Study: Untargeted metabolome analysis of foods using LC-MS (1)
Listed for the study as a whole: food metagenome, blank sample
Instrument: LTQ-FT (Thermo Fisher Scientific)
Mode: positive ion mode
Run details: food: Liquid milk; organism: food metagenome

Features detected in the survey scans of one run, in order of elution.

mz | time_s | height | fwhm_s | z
584.476 | 6164 | 6.8e3 | 40 | -
352.321 | 6167 | 2.6e4 | 25 | -
383.364 | 6167 | 1.4e4 | 18 | -
642.529 | 6167 | 9.3e3 | 23 | -
628.199 | 6167 | 7.3e3 | 72 | -
687.539 | 6167 | 5.3e3 | 19 | -
929.484 | 6167 | 4.4e3 | 35 | -
694.506 | 6167 | 4.3e3 | 18 | -
997.799 | 6170 | 3.2e4 | 19 | 1
685.525 | 6170 | 2.6e4 | 17 | -
701.562 | 6170 | 1.4e4 | 25 | -
440.303 | 6170 | 8.3e3 | 80 | -
967.428 | 6170 | 7.7e3 | 68 | -
331.284 | 6170 | 7.5e3 | 13 | -
562.070 | 6170 | 7.0e3 | 88 | -
1162.357 | 6170 | 7.0e3 | 28 | -
955.865 | 6170 | 6.2e3 | 40 | -
1091.331 | 6170 | 5.7e3 | 43 | -
461.198 | 6170 | 4.8e3 | 40 | -
741.597 | 6170 | 4.2e3 | 18 | -
377.229 | 6174 | 5.3e4 | 19 | 1
639.553 | 6174 | 3.5e4 | 26 | -
703.532 | 6174 | 1.4e4 | 17 | -
478.314 | 6174 | 1.1e4 | 15 | -
540.450 | 6174 | 6.7e3 | 29 | -
707.590 | 6174 | 4.1e3 | 24 | -
717.593 | 6177 | 1.0e4 | 15 | -
791.509 | 6177 | 5.2e3 | 23 | -
510.438 | 6180 | 8.5e3 | 57 | -
1075.299 | 6180 | 7.6e3 | 19 | -
483.070 | 6180 | 5.4e3 | 44 | -
613.183 | 6182 | 2.3e4 | 72 | -
627.198 | 6185 | 1.3e4 | 58 | -
613.802 | 6185 | 1.3e4 | 19 | -
979.852 | 6185 | 1.1e4 | 16 | -
631.115 | 6185 | 7.2e3 | 60 | -
714.575 | 6185 | 6.0e3 | 35 | -
1164.335 | 6185 | 5.7e3 | 17 | -
428.247 | 6185 | 4.4e3 | 38 | -
700.559 | 6188 | 1.4e4 | 88 | -
399.309 | 6188 | 6.7e3 | 24 | -
360.275 | 6188 | 6.6e3 | 39 | -
519.213 | 6188 | 6.1e3 | 37 | -
655.590 | 6188 | 5.4e3 | 16 | -
642.412 | 6188 | 4.9e3 | 20 | -
774.597 | 6188 | 4.7e3 | 40 | -
687.435 | 6188 | 4.4e3 | 45 | -
790.496 | 6191 | 9.6e3 | 73 | -
672.555 | 6191 | 3.2e3 | 18 | -
1163.353 | 6194 | 9.3e3 | 66 | -
730.455 | 6194 | 9.1e3 | 81 | -
378.286 | 6194 | 6.0e3 | 113 | -
1311.387 | 6194 | 4.9e3 | 20 | -
524.455 | 6194 | 4.8e3 | 38 | -
789.611 | 6194 | 4.3e3 | 12 | -
524.307 | 6194 | 3.8e3 | 30 | -
374.254 | 6194 | 3.6e3 | 100 | -
436.273 | 6196 | 5.2e3 | 152 | -
777.486 | 6196 | 5.2e3 | 24 | -
729.548 | 6196 | 5.0e3 | 29 | -
396.260 | 6196 | 3.9e3 | 101 | -
651.574 | 6198 | 4.5e4 | 16 | 1
963.859 | 6198 | 3.3e4 | 16 | -
711.542 | 6198 | 1.6e4 | 16 | 1
730.566 | 6198 | 1.1e4 | 21 | -
717.439 | 6198 | 6.2e3 | 22 | -
675.751 | 6198 | 6.1e3 | 35 | -
862.538 | 6198 | 4.8e3 | 38 | -
1013.298 | 6198 | 3.1e3 | 12 | -
463.265 | 6198 | 3.0e3 | 14 | -
964.851 | 6200 | 3.3e4 | 16 | 1
667.639 | 6200 | 1.0e4 | 10 | -
937.872 | 6200 | 7.7e3 | 16 | -
642.404 | 6200 | 6.5e3 | 91 | -
399.303 | 6200 | 6.2e3 | 33 | -
939.880 | 6200 | 5.4e3 | 22 | -
744.455 | 6200 | 5.4e3 | 72 | -
496.423 | 6200 | 5.1e3 | 38 | -
966.134 | 6200 | 3.2e3 | 14 | -
526.297 | 6200 | 3.0e3 | 22 | -
967.413 | 6203 | 6.3e3 | 23 | -
1075.314 | 6203 | 5.9e3 | 21 | -
268.271 | 6203 | 3.9e3 | 20 | -
716.555 | 6203 | 3.3e3 | 26 | -
628.496 | 6203 | 3.2e3 | 24 | -
667.556 | 6205 | 3.8e4 | 12 | 1
1161.349 | 6205 | 1.1e4 | 51 | -
959.665 | 6205 | 8.7e3 | 30 | -
498.288 | 6205 | 3.7e3 | 10 | -
656.530 | 6207 | 1.2e4 | 116 | -
802.635 | 6207 | 7.9e3 | 108 | -
834.522 | 6207 | 7.7e3 | 99 | -
953.565 | 6207 | 6.4e3 | 12 | -
677.020 | 6207 | 5.8e3 | 29 | -
639.563 | 6207 | 5.2e3 | 14 | -
672.520 | 6207 | 3.7e3 | 14 | -
1120.616 | 6209 | 7.1e3 | 52 | -
818.511 | 6209 | 6.8e3 | 75 | -
758.609 | 6209 | 6.7e3 | 33 | -
671.545 | 6209 | 6.0e3 | 24 | -
540.451 | 6209 | 4.4e3 | 25 | -
686.430 | 6211 | 7.0e3 | 77 | -
878.549 | 6211 | 6.8e3 | 84 | -
717.449 | 6211 | 6.6e3 | 21 | -
849.527 | 6211 | 6.5e3 | 69 | -
466.411 | 6211 | 6.0e3 | 20 | -
1308.380 | 6211 | 5.6e3 | 16 | -
996.614 | 6211 | 4.9e3 | 33 | -
423.296 | 6211 | 4.1e3 | 24 | -
929.491 | 6211 | 3.4e3 | 12 | -
843.093 | 6212 | 1.0e4 | 51 | -
748.639 | 6212 | 6.1e3 | 20 | -
938.880 | 6212 | 5.2e3 | 18 | -
584.481 | 6212 | 4.4e3 | 18 | -
610.558 | 6212 | 3.7e3 | 40 | -
482.102 | 6212 | 3.6e3 | 18 | -
616.356 | 6212 | 3.0e3 | 28 | -
613.823 | 6214 | 1.2e4 | 25 | -
954.865 | 6214 | 8.7e3 | 41 | -
270.279 | 6214 | 5.6e3 | 14 | -
628.397 | 6214 | 5.5e3 | 93 | -
694.497 | 6214 | 4.9e3 | 14 | -
488.394 | 6214 | 4.8e3 | 36 | -
744.457 | 6214 | 4.6e3 | 60 | -
612.362 | 6214 | 4.4e3 | 27 | -
867.271 | 6214 | 4.3e3 | 16 | -
399.290 | 6214 | 3.0e3 | 25 | -
731.573 | 6214 | 2.8e3 | 20 | -
774.483 | 6217 | 8.0e3 | 99 | -
483.070 | 6217 | 4.1e3 | 23 | -
644.400 | 6217 | 2.8e3 | 16 | -
502.409 | 6219 | 1.1e4 | 31 | 1
686.543 | 6219 | 1.1e4 | 47 | -
1310.394 | 6219 | 9.2e3 | 59 | -
708.466 | 6219 | 5.2e3 | 73 | -
461.302 | 6219 | 4.1e3 | 14 | -
759.602 | 6219 | 3.9e3 | 14 | -
847.056 | 6219 | 3.7e3 | 14 | -
480.425 | 6219 | 2.9e3 | 18 | -
953.585 | 6221 | 7.1e3 | 67 | -
1295.366 | 6221 | 6.9e3 | 41 | -
612.645 | 6221 | 6.8e3 | 31 | -
746.482 | 6221 | 6.3e3 | 20 | -
639.552 | 6221 | 6.0e3 | 21 | -
802.628 | 6221 | 5.8e3 | 24 | -
657.533 | 6221 | 5.0e3 | 33 | -
893.585 | 6221 | 3.5e3 | 14 | -
748.628 | 6223 | 5.9e3 | 15 | -
378.249 | 6223 | 4.9e3 | 35 | -
480.287 | 6223 | 3.9e3 | 9 | -
542.318 | 6223 | 3.9e3 | 46 | -
447.217 | 6223 | 3.4e3 | 25 | -
1090.325 | 6223 | 3.2e3 | 20 | -
364.268 | 6223 | 3.1e3 | 56 | -
598.381 | 6223 | 3.1e3 | 21 | -
576.335 | 6223 | 3.0e3 | 16 | -
1309.391 | 6225 | 9.7e3 | 51 | -
540.314 | 6225 | 4.0e3 | 13 | -
963.840 | 6225 | 3.9e3 | 19 | -
412.255 | 6225 | 3.4e3 | 17 | -
476.293 | 6225 | 2.7e3 | 21 | -
355.284 | 6226 | 1.1e4 | 17 | -
406.244 | 6226 | 5.6e3 | 29 | -
394.245 | 6226 | 3.4e3 | 32 | -
642.524 | 6228 | 1.1e4 | 83 | -
670.542 | 6228 | 6.0e3 | 53 | -
791.500 | 6228 | 5.4e3 | 28 | -
658.412 | 6228 | 5.2e3 | 64 | -
879.554 | 6228 | 4.9e3 | 17 | -
422.383 | 6228 | 4.4e3 | 26 | -
558.309 | 6228 | 3.8e3 | 25 | -
1165.317 | 6228 | 3.7e3 | 27 | -
582.350 | 6228 | 3.1e3 | 15 | -
693.585 | 6230 | 1.6e4 | 13 | 1
959.676 | 6230 | 7.6e3 | 19 | -
737.359 | 6230 | 5.5e3 | 54 | -
966.592 | 6230 | 4.0e3 | 34 | -
825.427 | 6230 | 3.7e3 | 17 | -
494.293 | 6230 | 2.9e3 | 11 | -
1086.333 | 6232 | 7.5e3 | 29 | -
922.573 | 6232 | 6.0e3 | 19 | -
496.279 | 6232 | 5.1e3 | 10 | -
708.455 | 6232 | 4.3e3 | 21 | -
996.600 | 6232 | 4.1e3 | 50 | -
815.205 | 6232 | 3.5e3 | 11 | -
686.428 | 6234 | 6.2e3 | 8 | -
892.548 | 6234 | 6.0e3 | 57 | -
1014.306 | 6234 | 6.0e3 | 39 | -
702.444 | 6234 | 5.6e3 | 144 | -
673.422 | 6234 | 4.8e3 | 60 | -
518.406 | 6234 | 3.6e3 | 18 | -
748.643 | 6236 | 5.6e3 | 13 | -
1125.880 | 6236 | 5.4e3 | 27 | -
846.660 | 6236 | 4.5e3 | 29 | -
1294.358 | 6238 | 5.5e3 | 19 | -
431.265 | 6238 | 4.1e3 | 19 | -
923.579 | 6238 | 3.2e3 | 19 | -
1161.354 | 6240 | 1.2e4 | 21 | -
495.275 | 6240 | 5.8e3 | 13 | -
686.436 | 6240 | 5.5e3 | 21 | -
